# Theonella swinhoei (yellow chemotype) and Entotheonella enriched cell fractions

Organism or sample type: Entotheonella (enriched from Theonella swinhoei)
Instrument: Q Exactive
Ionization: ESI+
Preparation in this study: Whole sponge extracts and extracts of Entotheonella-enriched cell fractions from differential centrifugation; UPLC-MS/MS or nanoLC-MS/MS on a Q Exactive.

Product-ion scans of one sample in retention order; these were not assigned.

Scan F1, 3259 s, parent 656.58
432.3683, 100; 656.5826, 43; 433.3716, 29; 175.1330, 11; 227.2006, 6; 233.1744, 5; 157.1225, 4; 434.3738, 4; 446.3825, 3

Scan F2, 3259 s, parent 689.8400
549.4880, 100; 175.1330, 62; 149.0234, 49; 550.4914, 43; 551.5033, 40; 233.1747, 29; 157.1224, 25; 278.2843, 15; 290.2840, 14; 184.0734, 12

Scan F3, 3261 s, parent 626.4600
285.2787, 100; 227.2006, 23; 286.2820, 23; 175.1330, 17; 313.3091, 13; 149.0234, 9; 157.1224, 7; 233.1749, 6; 303.2902, 4; 314.3138, 3

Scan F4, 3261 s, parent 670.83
432.3682, 100; 433.3714, 29; 446.3840, 10; 149.0234, 10; 227.2004, 6; 175.1329, 5; 434.3742, 4; 447.3873, 3; 157.1225, 2; 233.1746, 2

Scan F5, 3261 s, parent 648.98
175.1329, 100; 157.1223, 49; 233.1743, 41; 535.3337, 26; 149.0236, 18; 159.1378, 11; 536.3361, 11; 176.1364, 10; 291.2161, 8; 646.4908, 8

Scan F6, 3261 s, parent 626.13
285.2785, 100; 286.2820, 24; 227.2005, 18; 175.1330, 15; 313.3093, 13; 157.1222, 8; 149.0233, 8; 233.1743, 5; 303.2898, 4; 314.3137, 4

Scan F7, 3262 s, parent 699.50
460.3628, 100; 474.3782, 89; 236.1490, 72; 442.3522, 41; 456.3678, 39; 461.3661, 36; 475.3817, 32; 443.3559, 16; 264.2681, 15; 457.3709, 11

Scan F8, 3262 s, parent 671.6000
432.3682, 100; 433.3713, 32; 671.6014, 27; 149.0234, 12; 446.3841, 9; 227.2005, 5; 175.1330, 5; 434.3739, 5; 447.3878, 3

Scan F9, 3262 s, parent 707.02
278.2841, 100; 691.6343, 42; 162.1125, 38; 184.0734, 36; 565.5187, 28; 175.1330, 24; 604.5658, 23; 290.2840, 22; 336.3257, 17; 380.3153, 13

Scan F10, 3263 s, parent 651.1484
175.1329, 100; 233.1746, 45; 157.1224, 40; 184.0732, 11; 149.0235, 11; 176.1364, 10; 447.2932, 9; 291.2159, 8; 223.0633, 8; 340.3566, 8

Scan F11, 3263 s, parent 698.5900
698.5922, 100; 460.3629, 94; 474.3787, 73; 236.1491, 62; 442.3524, 41; 461.3665, 31; 456.3677, 31; 475.3818, 24; 696.5756, 15; 443.3558, 13

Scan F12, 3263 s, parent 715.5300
713.6128, 100; 175.1329, 67; 149.0233, 64; 184.0734, 60; 227.2004, 58; 475.3817, 57; 236.1491, 45; 474.3784, 37; 575.5031, 36; 233.1746, 28
